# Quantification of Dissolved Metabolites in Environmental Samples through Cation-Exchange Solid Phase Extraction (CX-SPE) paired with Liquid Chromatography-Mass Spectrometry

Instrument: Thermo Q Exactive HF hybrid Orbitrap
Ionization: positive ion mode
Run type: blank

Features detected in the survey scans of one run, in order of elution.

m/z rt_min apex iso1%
68.050 10.33 1.6e4 -
273.147 10.33 1.6e4 -
150.091 10.33 1.5e4 -
315.301 10.33 1.5e4 -
108.081 10.33 1.4e4 -
120.081 10.33 1.4e4 -
470.206 10.34 2.1e4 -
103.956 10.34 2.0e4 -
490.710 10.34 1.8e4 -
153.102 10.34 1.6e4 -
505.221 10.34 1.4e4 -
379.592 10.36 1.7e4 -
239.149 10.36 1.6e4 -
121.076 10.36 1.5e4 -
63.064 10.36 1.5e4 -
223.038 10.37 5.4e4 -
314.018 10.37 4.5e4 -
240.065 10.37 3.5e4 -
412.390 10.39 8.3e4 -
245.020 10.39 2.6e4 -
167.154 10.39 2.1e4 -
350.612 10.39 2.0e4 -
407.050 10.39 1.6e4 -
525.106 10.39 1.5e4 -
67.030 10.39 1.4e4 -
401.207 10.42 1.5e4 -
240.918 10.42 1.5e4 -
249.124 10.45 1.4e4 -
368.601 10.48 2.2e4 -
106.053 10.50 5.3e4 -
205.068 10.50 2.5e4 -
186.222 10.50 1.7e4 -
250.178 10.50 1.5e4 -
141.066 10.52 1.2e5 -
226.122 10.52 1.1e5 -
162.103 10.52 1.1e5 -
232.120 10.52 1.1e5 -
195.088 10.52 1.0e5 -
194.129 10.52 9.9e4 -
323.057 10.52 9.7e4 -
161.092 10.52 8.9e4 -
189.113 10.52 8.7e4 -
168.077 10.52 8.7e4 -
233.114 10.52 8.6e4 -
107.061 10.52 7.9e4 -
96.081 10.52 7.5e4 -
420.120 10.52 7.4e4 -
246.135 10.52 7.2e4 -
230.140 10.52 6.8e4 -
157.134 10.52 6.2e4 -
229.119 10.52 6.1e4 -
130.061 10.52 6.0e4 -
135.067 10.52 5.9e4 -
175.108 10.52 5.8e4 -
174.087 10.52 5.7e4 -
120.056 10.52 5.6e4 -
162.113 10.52 5.6e4 -
245.114 10.52 5.5e4 -
156.991 10.52 5.4e4 -
215.103 10.52 5.4e4 -
146.118 10.52 5.0e4 -
245.150 10.52 4.6e4 -
147.077 10.52 4.4e4 -
173.129 10.52 4.4e4 -
180.109 10.52 4.3e4 -
176.139 10.52 4.1e4 -
84.045 10.52 3.9e4 -
76.076 10.53 4.8e4 -
166.086 10.55 1.4e4 -
352.047 10.58 3.3e4 -
202.180 10.59 1.8e4 -
189.087 10.59 1.8e4 -
108.081 10.59 1.7e4 -
149.060 10.61 1.7e4 -
122.060 10.61 1.6e4 -
372.961 10.63 1.8e4 -
397.974 10.63 1.6e4 -
412.390 10.64 7.9e4 -
447.692 10.64 7.5e4 -
336.326 10.64 2.4e4 -
288.290 10.64 2.3e4 -
181.170 10.64 1.9e4 -
103.956 10.64 1.7e4 -
229.199 10.64 1.6e4 -
615.261 10.64 1.6e4 -
230.248 10.66 2.1e4 -
515.988 10.66 2.0e4 -
98.097 10.66 1.7e4 -
120.081 10.66 1.6e4 -
393.291 10.66 1.4e4 -
195.124 10.67 4.0e4 -
152.071 10.67 1.6e4 -
227.205 10.67 1.5e4 -
150.113 10.67 1.4e4 -
106.053 10.69 4.2e4 -
133.064 10.69 2.1e4 -
261.121 10.69 1.5e4 -
213.094 10.71 7.6e4 -
252.144 10.71 7.5e4 -
312.276 10.71 2.6e4 -
84.081 10.71 2.0e4 -
89.108 10.71 1.9e4 -
135.055 10.71 1.8e4 -
224.100 10.72 1.9e4 -
112.040 10.72 1.9e4 -
158.096 10.74 1.5e4 -
136.022 10.75 5.9e4 -
448.194 10.75 3.7e4 -
89.060 10.75 1.5e4 -
150.091 10.75 1.4e4 -
469.705 10.77 3.2e4 -
722.510 10.77 2.1e4 -
198.149 10.77 1.8e4 -
368.601 10.77 1.6e4 -
353.207 10.77 1.6e4 -
273.147 10.77 1.4e4 -
164.107 10.77 1.4e4 -
186.222 10.77 1.4e4 -
296.052 10.78 5.1e4 -
252.025 10.78 3.8e4 -
227.139 10.78 1.7e4 -
132.077 10.78 1.4e4 -
336.180 10.78 1.4e4 -
335.158 10.78 1.4e4 -
98.985 10.78 1.4e4 -
430.023 10.80 2.4e4 -
421.200 10.80 1.9e4 -
316.015 10.80 1.7e4 -
421.173 10.80 1.5e4 -
136.076 10.82 1.6e4 -
142.004 10.82 1.5e4 -
90.055 10.85 1.0e5 -
105.045 10.85 7.7e4 -
233.124 10.85 5.9e4 -
175.071 10.85 3.5e4 -
93.034 10.86 1.6e4 -
355.935 10.91 2.3e4 -
422.184 10.91 1.9e4 -
276.895 10.91 1.8e4 -
130.050 10.91 1.7e4 -
407.050 10.91 1.6e4 -
77.039 10.91 1.5e4 -
315.301 10.91 1.5e4 -
215.088 10.93 1.4e4 -
470.206 10.96 1.4e4 -
106.053 10.98 4.7e4 -
397.398 10.98 2.0e4 -
186.912 10.98 1.6e4 -
127.050 10.98 1.6e4 -
135.044 10.98 1.5e4 -
148.112 10.98 1.5e4 -
227.139 10.98 1.4e4 -
147.076 10.99 2.3e4 -
159.031 10.99 1.7e4 -
89.035 10.99 1.6e4 -
362.023 11.01 3.5e4 -
179.065 11.02 3.6e4 -
155.093 11.02 2.4e4 -
181.108 11.02 2.3e4 -
158.092 11.02 1.8e4 -
74.080 11.07 1.5e4 -
129.957 11.07 1.5e4 -
322.867 11.07 1.4e4 -
413.266 11.07 1.3e4 -
68.050 11.07 1.3e4 -
179.074 11.09 9.1e4 -
144.928 11.09 8.7e4 -
130.098 11.09 6.3e4 -
432.238 11.09 2.1e4 -
112.095 11.09 1.8e4 -
170.093 11.09 1.7e4 -
207.124 11.09 1.5e4 -
114.103 11.10 6.6e4 -
234.918 11.10 6.0e4 -
139.098 11.10 2.9e4 -
158.096 11.10 1.5e4 -
381.109 11.10 1.5e4 -
111.081 11.10 1.5e4 -
184.108 11.10 1.4e4 -
490.218 11.10 1.3e4 -
274.910 11.12 2.4e4 -
160.108 11.12 1.9e4 -
155.129 11.12 1.5e4 -
116.082 11.14 2.2e4 -
180.113 11.15 1.4e4 -
313.996 11.17 1.9e4 -
369.101 11.17 1.6e4 -
237.076 11.17 1.4e4 -
168.946 11.18 5.7e4 -
182.129 11.18 1.3e4 -
132.077 11.22 3.2e4 -
239.149 11.22 1.4e4 -
411.260 11.22 1.4e4 -
229.199 11.28 1.4e4 -
384.221 11.30 1.8e4 -
127.050 11.30 1.3e4 -
419.001 11.31 2.9e4 -
322.867 11.31 1.6e4 -
398.023 11.31 1.4e4 -
150.113 11.31 1.4e4 -
